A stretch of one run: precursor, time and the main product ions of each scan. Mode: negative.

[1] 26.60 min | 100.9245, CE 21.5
# m/z;Int.
101.0227;271
100.9443;2671
100.9321;10000
100.9245;4995
99.9243;3408

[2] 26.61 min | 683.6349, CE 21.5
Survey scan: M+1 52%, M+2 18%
# m/z;Int.
683.6349;10000
639.6443;536
75.9615;542
75.9569;185
56.8979;83

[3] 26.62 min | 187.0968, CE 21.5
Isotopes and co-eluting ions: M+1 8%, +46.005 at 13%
# m/z;Int.
187.0967;10000
159.8927;1525
158.8918;1465
143.8976;941
142.8970;981
140.8858;329
126.0989;334
125.0958;4199
100.9323;317
99.9241;488

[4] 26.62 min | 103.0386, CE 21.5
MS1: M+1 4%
# m/z;Int.
103.0387;3118
59.0487;2432
57.0330;10000
53.0008;712

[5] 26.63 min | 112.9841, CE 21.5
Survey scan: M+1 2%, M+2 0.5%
# m/z;Int.
112.9841;1025
68.9942;10000

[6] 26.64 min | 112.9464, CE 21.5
# m/z;Int.
68.9942;10000

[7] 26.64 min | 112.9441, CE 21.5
# m/z;Int.
68.9942;10000

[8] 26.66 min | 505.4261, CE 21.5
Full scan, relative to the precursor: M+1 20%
# m/z;Int.
505.4254;10000
401.3794;475
242.2538;370
208.2216;373

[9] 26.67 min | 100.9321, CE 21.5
# m/z;Int.
100.9321;10000
53.0010;190

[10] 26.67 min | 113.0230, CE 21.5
# m/z;Int.
68.9942;10000

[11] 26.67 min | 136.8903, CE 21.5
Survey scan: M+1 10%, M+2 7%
# m/z;Int.
136.8904;10000
93.0442;735
93.0329;1238
77.0545;285
51.9173;238

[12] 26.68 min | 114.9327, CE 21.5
# m/z;Int.
114.9327;10000
99.9243;3367
97.9297;732
71.0271;2015
68.9942;7065

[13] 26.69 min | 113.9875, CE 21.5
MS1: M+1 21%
# m/z;Int.
113.9875;1526
69.9975;8179
68.9942;10000
59.0486;531

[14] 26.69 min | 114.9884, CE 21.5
# m/z;Int.
114.9886;1125
104.9809;657
99.9243;8337
97.9298;1084
70.0216;5192
70.0171;2770
68.9942;10000

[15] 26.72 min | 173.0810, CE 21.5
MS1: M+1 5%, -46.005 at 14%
# m/z;Int.
173.0809;10000
145.0854;539
129.8779;1226
111.0801;5635
59.0122;668
58.8877;458

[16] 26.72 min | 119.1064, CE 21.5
# m/z;Int.
101.9227;6238
100.9243;10000

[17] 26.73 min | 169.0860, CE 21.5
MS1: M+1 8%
# m/z;Int.
169.0860;3645
125.0958;10000
125.0599;490
71.0487;694
54.9306;433

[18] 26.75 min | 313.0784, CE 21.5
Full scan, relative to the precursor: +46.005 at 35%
# m/z;Int.
297.0469;601
240.7881;409
213.9410;486
112.9839;492
91.0205;10000
89.0382;428
86.1170;490
75.9764;450
75.0071;1575

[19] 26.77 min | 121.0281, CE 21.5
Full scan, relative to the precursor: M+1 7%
# m/z;Int.
121.0280;10000
116.0362;304
84.3585;319
74.1513;288
70.9406;1765
65.3216;286
63.4191;308
57.4168;291

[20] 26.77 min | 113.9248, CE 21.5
# m/z;Int.
113.9248;3479
97.9298;441
69.9975;9189
69.8848;1873
69.8805;795
68.9942;10000

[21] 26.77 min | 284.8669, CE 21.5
# m/z;Int.
252.8766;10000
239.0591;564
223.0299;440
158.8895;481
112.9841;2864

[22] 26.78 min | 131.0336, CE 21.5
# m/z;Int.
131.0340;4858
113.9247;8130
99.9242;5483
87.0436;10000
85.0641;3171
83.9054;2122
55.9467;2357

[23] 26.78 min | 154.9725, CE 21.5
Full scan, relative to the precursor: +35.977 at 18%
# m/z;Int.
112.9841;10000
111.0801;509
68.9942;1831
60.9855;2668
58.9898;1140

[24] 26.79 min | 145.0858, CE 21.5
# m/z;Int.
145.0861;426
116.9192;916
115.9192;10000
101.0592;773
100.9320;3506
99.0799;441
83.0486;946

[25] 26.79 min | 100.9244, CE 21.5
# m/z;Int.
100.9245;10000
92.9591;479

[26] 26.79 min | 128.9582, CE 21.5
# m/z;Int.
101.0226;6782
85.0277;10000
79.0900;5933
62.9890;5615
61.9867;9922
55.8977;6143

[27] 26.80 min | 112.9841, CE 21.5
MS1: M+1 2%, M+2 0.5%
# m/z;Int.
112.9842;1061
68.9942;10000

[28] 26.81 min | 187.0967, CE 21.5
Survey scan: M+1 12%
# m/z;Int.
187.0966;10000
164.0238;236
159.8927;3862
158.8919;3550
143.8976;2428
142.8968;1945
125.0958;4556
115.9193;623
110.1153;276

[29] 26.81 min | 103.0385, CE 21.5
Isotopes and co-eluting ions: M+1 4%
# m/z;Int.
103.0386;2544
71.0460;4153
61.9867;1161
59.0487;1931
57.0330;10000

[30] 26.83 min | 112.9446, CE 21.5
# m/z;Int.
68.9942;10000

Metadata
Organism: Solanum lycopersicum
Instrument: Thermo Q Exactive Plus Orbitrap
Extract: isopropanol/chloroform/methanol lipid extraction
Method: C30 reversed phase, negative mode
Treatment: control (no waterlogging)
Material: roots
Strain: Moneymaker
Sample: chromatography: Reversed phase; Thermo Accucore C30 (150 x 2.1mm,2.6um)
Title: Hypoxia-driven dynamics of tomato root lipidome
